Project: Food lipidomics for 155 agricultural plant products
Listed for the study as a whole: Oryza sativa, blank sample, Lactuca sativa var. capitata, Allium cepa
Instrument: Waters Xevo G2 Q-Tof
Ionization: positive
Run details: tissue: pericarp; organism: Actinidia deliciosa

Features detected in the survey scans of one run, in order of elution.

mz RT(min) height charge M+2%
929.757 6.40 8.6e2 - -
835.226 6.40 4.7e2 - -
129.103 6.41 3.5e2 - -
693.442 6.41 3.3e2 - -
766.658 6.41 3.1e2 - -
714.498 6.42 5.1e2 - -
128.106 6.42 4.5e2 - -
909.743 6.42 3.6e2 - -
851.672 6.42 3.5e2 - -
930.772 6.42 3.0e2 - -
833.240 6.43 8.9e2 - -
188.956 6.43 7.8e2 - -
786.605 6.43 3.9e2 - -
279.161 6.43 2.9e2 - -
945.764 6.44 6.6e2 - -
1030.766 6.44 6.3e2 - -
724.688 6.44 5.5e2 - -
725.692 6.44 4.2e2 - -
1057.793 6.44 3.2e2 - -
847.706 6.44 6.4e2 - -
870.707 6.44 4.2e2 - -
1056.806 6.44 3.0e2 - -
554.438 6.45 7.6e2 - -
129.101 6.45 6.5e2 - -
338.344 6.45 4.6e2 - -
858.693 6.45 4.4e2 - -
142.122 6.45 3.4e2 - -
724.679 6.46 6.9e2 - -
170.126 6.46 6.0e2 - -
586.581 6.46 5.3e2 - -
928.762 6.46 3.2e2 - -
702.631 6.47 7.2e2 - -
887.562 6.47 3.8e2 - -
199.171 6.47 3.4e2 - -
886.537 6.47 3.3e2 - -
409.380 6.48 4.2e2 - -
699.602 6.48 3.3e2 - -
756.554 6.48 3.2e2 - -
155.114 6.48 5.7e2 - -
392.288 6.48 4.9e2 - -
149.932 6.48 8.0e2 - -
1055.773 6.48 3.2e2 - -
586.571 6.50 6.1e2 - -
338.340 6.50 5.6e2 - -
1446.951 6.50 3.7e2 - -
900.761 6.50 3.2e2 - -
685.566 6.50 2.9e2 - -
555.441 6.50 2.9e2 - -
190.954 6.50 5.7e2 - -
171.150 6.50 4.5e2 - -
874.585 6.50 3.6e2 - -
425.379 6.51 5.0e2 - -
125.109 6.51 3.6e2 - -
684.616 6.51 2.9e2 - -
1462.979 6.51 1.0e3 1 -
726.632 6.51 6.6e2 - -
702.617 6.51 4.7e2 - -
782.726 6.51 3.2e2 - -
872.730 6.52 4.6e2 - -
690.510 6.52 3.8e2 - -
933.484 6.52 2.9e2 - -
190.959 6.52 7.9e2 - -
873.761 6.52 3.3e2 - -
409.389 6.52 3.0e2 - -
756.551 6.52 6.5e2 - -
395.361 6.52 4.6e2 - -
712.486 6.52 4.4e2 1 -
874.571 6.52 3.6e2 - -
913.760 6.52 3.2e2 - -
552.429 6.53 6.2e2 - -
864.683 6.53 5.8e2 - -
167.033 6.53 4.9e2 - -
395.357 6.53 4.6e2 - -
209.085 6.53 4.3e2 - -
188.965 6.53 4.1e2 - -
856.705 6.53 7.6e2 - -
1464.949 6.53 5.2e2 - -
857.663 6.53 3.5e2 - -
873.526 6.54 8.6e2 - -
772.274 6.54 7.5e2 - -
774.273 6.54 5.9e2 - -
798.752 6.54 5.2e2 - -
338.334 6.54 4.6e2 - -
885.550 6.54 4.3e2 - -
763.717 6.54 3.5e2 - -
409.376 6.54 3.1e2 - -
706.634 6.54 2.9e2 - -
814.668 6.54 7.9e2 - -
773.275 6.54 6.8e2 - -
1052.839 6.55 7.4e2 - -
301.216 6.55 5.0e2 - -
726.647 6.55 4.8e2 - -
799.751 6.55 4.4e2 - -
780.656 6.55 4.0e2 - -
857.689 6.55 3.5e2 - -
816.677 6.55 3.5e2 - -
815.688 6.55 3.4e2 - -
606.563 6.55 3.3e2 - -
884.738 6.55 5.4e2 - -
874.596 6.55 4.8e2 - -
886.558 6.55 4.4e2 - -
772.264 6.56 7.0e2 - -
946.759 6.56 4.8e2 - -
279.158 6.56 3.6e2 - -
199.171 6.56 3.6e2 - -
114.092 6.56 3.5e2 - -
903.530 6.56 3.0e2 - -
815.659 6.56 4.8e2 - -
1056.782 6.56 4.7e2 - -
427.377 6.56 3.7e2 - -
914.790 6.56 3.3e2 - -
873.514 6.56 6.8e2 - -
685.604 6.56 4.0e2 - -
1056.799 6.56 3.4e2 - -
1055.763 6.58 5.2e2 - -
773.257 6.58 5.1e2 - -
780.640 6.58 4.7e2 1 -
607.586 6.58 3.4e2 - -
1052.813 6.58 5.7e2 - -
874.505 6.58 5.3e2 - -
125.109 6.58 4.8e2 - -
717.508 6.58 3.0e2 - -
605.563 6.58 5.1e2 - -
190.956 6.58 4.7e2 - -
885.741 6.58 4.3e2 - -
569.484 6.59 4.1e2 - -
882.681 6.59 2.9e2 - -
824.667 6.59 6.9e2 - -
606.567 6.59 4.7e2 - -
694.631 6.59 4.6e2 - -
592.549 6.59 4.2e2 - -
183.150 6.59 3.7e2 - -
128.111 6.60 3.3e2 - -
756.560 6.60 3.1e2 - -
714.506 6.60 4.5e2 - -
726.620 6.60 4.4e2 - -
885.711 6.60 4.1e2 - -
1462.965 6.61 3.8e2 - -
710.471 6.61 3.5e2 - -
139.124 6.61 3.5e2 - -
825.714 6.61 3.3e2 - -
1076.828 6.61 8.4e2 1 -
784.624 6.61 7.7e2 - -
188.959 6.61 6.5e2 - -
586.571 6.61 6.4e2 - -
429.322 6.61 5.1e2 - -
392.289 6.62 2.9e2 - -
684.609 6.62 3.2e2 - -
620.564 6.62 5.5e2 - -
946.782 6.62 3.0e2 - -
151.124 6.63 4.0e2 - -
785.652 6.64 4.0e2 - -
885.726 6.64 4.0e2 - -
409.376 6.64 3.7e2 - -
129.107 6.64 3.3e2 - -
398.382 6.64 3.2e2 - -
429.315 6.64 7.6e2 - -
902.763 6.64 5.1e2 - -
427.373 6.64 4.0e2 - -
762.658 6.64 3.8e2 - -
171.146 6.64 3.7e2 - -
881.667 6.64 3.4e2 - -
867.694 6.65 5.8e2 - -
885.549 6.65 5.0e2 - -
903.796 6.65 5.6e2 - -
690.498 6.65 4.9e2 - -
671.581 6.65 3.1e2 - -
149.931 6.66 9.1e2 - -
833.702 6.66 4.1e2 1 -
587.581 6.66 3.5e2 - -
872.474 6.66 3.3e2 - -
215.022 6.66 3.1e2 - -
338.337 6.66 3.0e2 - -
708.676 6.66 4.9e2 - -
738.666 6.66 4.5e2 - -
139.127 6.66 3.4e2 - -
398.389 6.66 4.4e2 - -
863.723 6.66 4.4e2 - -
871.484 6.66 3.2e2 - -
718.614 6.66 3.2e2 - -
891.714 6.67 3.9e2 - -
930.773 6.67 3.1e2 - -
758.567 6.67 3.2e2 - -
782.554 6.67 3.1e2 - -
142.122 6.67 2.9e2 - -
910.750 6.68 4.6e2 - -
874.580 6.68 4.4e2 - -
780.532 6.68 3.2e2 - -
142.125 6.69 3.7e2 - -
685.590 6.69 3.0e2 - -
1026.821 6.69 1.0e3 1 26
739.687 6.69 4.8e2 - -
930.591 6.69 3.9e2 - -
887.561 6.69 3.0e2 - -
888.752 6.70 6.7e2 - -
407.358 6.70 3.3e2 - -
409.379 6.70 3.2e2 - -
784.585 6.70 4.8e2 - -
125.110 6.70 4.2e2 - -
940.738 6.70 4.2e2 - -
